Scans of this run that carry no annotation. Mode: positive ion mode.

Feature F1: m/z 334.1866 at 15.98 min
317.0700	100
316.1780	75
97.0583	23
157.1174	20
171.1707	20
101.0643	19
274.1599	18
169.1191	17
215.1159	15
109.1128	14
99.0977	14
299.1707	14
167.0712	13
123.1401	13
113.1331	11
292.2286	10
139.1700	8
306.2838	8
155.1276	7
204.2147	6
187.1786	6
129.0988	6
241.1937	6
281.1866	5
149.0652	5
248.1793	4
131.1113	4
271.2070	4
317.6868	4
95.1307	4
141.0863	4
137.1156	4
227.2047	4
189.0919	3
243.2139	3
325.7907	3

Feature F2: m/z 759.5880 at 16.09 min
741.5782	100
700.4984	92
629.4121	63
701.4700	61
281.0731	44
503.1789	38
742.5327	35
699.5236	34
184.0317	32
504.1874	27
282.0313	24
724.6191	21
715.8156	21
430.0525	20
618.6960	20
571.4818	19
585.4614	19
489.3287	18
671.5448	18
527.3533	17
505.0826	16
685.5204	16
569.4128	16
645.3958	16
499.1947	15
515.4578	14
723.7046	14
635.5786	14
283.1819	14
497.3740	13
429.1726	13
541.4338	12
617.4477	12
443.2408	12
299.3677	12
295.1474	12

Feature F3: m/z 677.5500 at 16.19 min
184.0736	100
185.0773	28
186.0780	14
125.0001	2

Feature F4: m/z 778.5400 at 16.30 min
184.0408	100
760.4114	6
207.9603	6
761.5450	4
718.5301	4
691.5477	4
690.4547	4
571.5808	3

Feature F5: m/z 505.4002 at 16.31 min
487.3858	100
488.3323	38
445.4128	23
447.3802	19
469.4037	15
417.3697	13
461.4266	12
470.2466	11
375.2519	10
459.3025	10
393.3779	10
431.2230	10
405.1819	9
403.2963	8
497.0800	7
391.3475	7
277.2346	6
331.0391	6
332.3076	5
429.3619	5
496.1445	5
404.2870	5
333.2326	5
359.2766	5
443.5318	5
349.3044	5
401.3370	4
283.2471	4
361.3507	4
428.2727	4
299.1166	4
463.3398	4
211.0670	4
199.2465	4
421.2023	4
297.1411	4

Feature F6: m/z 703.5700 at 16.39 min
184.0626	100
185.0484	27
685.6116	11
186.0488	10
684.6826	6

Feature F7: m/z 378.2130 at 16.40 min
360.2412	100
361.1734	68
99.0860	59
115.1113	57
123.0434	54
248.2305	51
113.0612	51
369.1639	46
97.1244	45
101.0753	35
157.1142	28
141.1376	28
343.2045	24
318.1995	22
136.9686	18
155.1457	17
320.1465	15
171.1544	14
334.3575	14
111.0356	14
139.1211	12
95.1185	11
290.3214	10
85.0904	10
167.0896	9
158.9258	9
332.3304	9
342.3223	9
121.0932	9
343.8184	9
142.1858	8
288.3618	8
329.2419	7
302.3174	7
287.2744	7
165.1822	7

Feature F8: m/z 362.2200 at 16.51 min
345.2244	100
353.2701	37
353.9084	35
344.2865	18
157.0736	13
101.1341	12
97.0922	12
113.0403	12
123.1369	10
243.1203	10
231.9553	9
302.1416	9
327.1501	7
230.7772	5
115.0690	4
111.1228	4
326.2412	4
141.1534	4
343.4023	4
319.2588	3
262.2569	3
215.1072	3
320.3859	3
95.1171	3
287.1518	3
260.2245	3
169.1353	3
171.1692	3
295.3341	3
181.1931	3
191.1904	2
285.0713	2
143.1690	2
139.1291	2
281.0993	2
163.0560	2

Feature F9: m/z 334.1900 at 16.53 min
317.1224	100
316.1743	98
171.0543	30
101.1166	27
99.0858	24
167.0000	23
169.1200	22
113.0699	22
157.1339	20
115.0625	17
149.0942	17
109.1201	16
215.1367	16
123.1571	14
187.1205	13
274.3262	12
141.1725	11
299.2509	11
111.1472	10
125.1694	10
298.2597	10
121.1253	9
131.1189	9
183.2004	8
249.0592	8
165.2050	7
143.0373	6
178.1953	6
228.9894	6
275.2731	6
306.1473	5
259.2875	5
222.0810	5
207.2164	5
194.2171	5
271.2686	5

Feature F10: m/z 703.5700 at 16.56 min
184.0718	100
185.0464	25
685.6175	11
186.0395	10
684.6218	5

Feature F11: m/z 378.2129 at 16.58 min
360.2961	100
361.2898	58
157.1273	43
99.1317	42
111.0838	41
113.0225	37
141.1091	33
318.2892	29
248.1430	27
101.1179	25
343.2327	20
95.0116	19
123.1304	16
142.1734	14
85.1149	14
159.1741	11
137.1006	11
171.1691	11
363.2006	9
369.9214	9
109.1213	9
231.1698	8
290.3171	7
320.2308	7
151.1509	7
369.0133	6
317.2854	6
359.2005	6
297.3002	5
348.9415	5
119.0916	5
321.2530	5
303.1673	4
311.2827	4
350.3007	4
125.0768	4

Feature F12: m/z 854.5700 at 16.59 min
183.9953	100
837.7156	9
796.6702	6
794.4625	4
795.4832	3
526.3289	3
836.7111	2
819.7255	2

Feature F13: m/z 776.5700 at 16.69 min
184.0738	100
185.0774	22
593.4557	21
146.9821	8
186.0781	7
717.4485	4
125.0000	3
571.4733	3

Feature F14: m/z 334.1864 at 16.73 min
316.2927	100
317.2404	99
97.1229	44
115.1390	35
169.1556	28
299.1062	27
171.1508	26
274.2831	22
113.0831	21
149.1207	21
215.1566	21
109.1325	20
204.2338	19
123.1080	18
99.1112	14
157.0295	13
306.2569	12
111.1455	11
271.3185	10
125.0981	10
326.2760	9
127.1332	9
276.2213	9
241.1621	9
159.1619	9
243.2119	8
257.2100	8
248.2996	8
139.1011	8
267.1731	8
255.1643	7
153.0984	7
298.1078	7
260.0797	7
290.0200	7
131.0764	6

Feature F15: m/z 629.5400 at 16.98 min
342.3323	100
341.3719	80
343.3240	27
269.2667	7
270.2372	7
344.3027	4
203.1974	3
204.1905	3
396.4009	2
271.2883	2

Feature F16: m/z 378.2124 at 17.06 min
360.2349	100
99.0507	48
361.2727	46
97.0411	36
157.1247	26
123.0660	25
248.1274	25
115.1221	24
141.0870	19
113.1195	15
137.1616	13
142.1541	11
343.1115	11
111.1365	11
318.2415	10
370.0069	9
125.0762	8
231.0989	8
207.0426	7
342.3808	7
304.2864	7
139.1072	6
332.3427	6
320.3096	6
333.3143	5
131.1624	5
155.0961	5
191.1819	5
202.2480	5
117.0096	4
193.2039	4
295.2424	4
305.1940	4
290.3595	4
322.2428	4
149.9017	4

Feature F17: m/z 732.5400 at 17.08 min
184.0545	100
185.0485	32
591.6042	24
715.5986	13
186.0565	12
714.6801	7
697.6097	2
672.6074	2
602.4950	2

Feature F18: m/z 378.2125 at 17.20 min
360.2369	100
361.2384	100
99.1077	95
114.9966	68
113.0177	57
157.0824	57
248.2200	54
97.0492	48
141.1313	40
318.1969	33
101.0707	27
111.0764	25
123.0249	25
155.1339	16
363.3818	16
121.1107	16
131.1252	15
142.0197	15
278.1637	14
158.9765	14
191.1068	13
85.0971	12
153.1308	12
171.0602	12
334.3649	11
231.2566	10
265.1486	10
139.1277	10
143.1242	10
343.2489	10
333.3931	10
319.2787	9
213.1757	9
332.3641	9
290.3269	8
317.2708	8

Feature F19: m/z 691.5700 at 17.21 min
184.0736	100
185.0772	28
186.0779	12

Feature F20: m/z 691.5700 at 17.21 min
184.0335	100
185.0561	30
673.7039	12
186.0423	12
593.6454	6
672.5472	5
592.5634	3

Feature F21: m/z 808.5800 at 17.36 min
184.0489	100
184.9924	16
808.5798	2
185.9907	2

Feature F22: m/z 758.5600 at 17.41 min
184.0492	100
185.0555	22
186.0297	7

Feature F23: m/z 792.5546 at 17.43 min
184.0510	100
774.6496	7
732.6449	5
651.6938	4
775.5735	3
733.6459	3
662.5459	2
773.6274	2
756.7322	2
731.8887	2

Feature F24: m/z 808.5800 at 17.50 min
184.0631	100
185.0417	20
186.1056	2

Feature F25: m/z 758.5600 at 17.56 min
184.0405	100
185.0317	25
758.5610	9
186.0175	9
699.4926	7
698.5479	4

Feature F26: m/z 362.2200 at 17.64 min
345.1813	100
344.3573	23
99.0635	17
97.1189	15
113.0430	13
157.1506	13
123.1507	11
101.1406	10
327.2365	9
215.1071	8
115.0119	7
302.1176	6
243.2309	6
181.1346	5
295.2640	5
299.0716	4
303.2440	4
171.1316	4
317.1700	4
271.2112	4
316.3171	4
326.3581	3
311.0636	3
354.1125	3
141.1713	3
131.0815	3
305.8914	3
288.3594	3
320.3412	2
173.1392	2
319.2501	2

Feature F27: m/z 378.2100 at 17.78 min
360.2325	100
99.0406	59
361.2472	56
115.0551	40
248.2592	35
97.1196	32
113.1038	29
157.1203	27
141.1855	26
101.0522	25
123.1423	25
111.0888	24
343.2346	22
318.2124	19
159.1435	16
155.1223	13
231.1481	9
319.2614	9
109.1224	8
334.1422	8
315.2007	8
193.1111	8
369.3685	8
290.3110	8
153.1676	7
171.2146	7
332.3138	7
191.1781	7
304.3287	6
368.3762	6
232.1608	6
320.2931	6
355.6933	5
195.1797	5
131.0383	5
251.0966	5

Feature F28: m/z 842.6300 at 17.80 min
804.6711	100
824.7007	38
784.5938	37
805.6100	34
783.5177	31
782.5092	26
825.6257	25
756.6248	21
502.4550	16
629.6786	16
757.6755	14
600.2014	13
659.5787	12
806.6945	11
712.4130	8
464.3193	8
798.6418	7
833.7874	7
778.6306	7
503.3381	7
807.6448	7
630.7017	7
813.4181	6
699.9625	6
647.6737	5
598.5434	5
766.4377	5
692.8828	5
526.3044	5
701.3082	4
785.9623	4
183.9925	4
706.5992	3
565.3321	3
549.5240	3
837.3159	3

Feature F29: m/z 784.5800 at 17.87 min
184.0785	100
185.0465	20
186.0828	4

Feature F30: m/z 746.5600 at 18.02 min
184.0618	100
185.0451	22
186.0426	7
622.5436	3

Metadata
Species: Homo sapiens
Mass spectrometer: LTQ Velos ETD
Study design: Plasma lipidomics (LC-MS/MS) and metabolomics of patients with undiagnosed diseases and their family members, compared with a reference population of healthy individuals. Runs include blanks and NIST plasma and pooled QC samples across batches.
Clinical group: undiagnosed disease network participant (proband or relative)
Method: LC-MS/MS lipidomics, positive mode
Material: blood plasma
Title: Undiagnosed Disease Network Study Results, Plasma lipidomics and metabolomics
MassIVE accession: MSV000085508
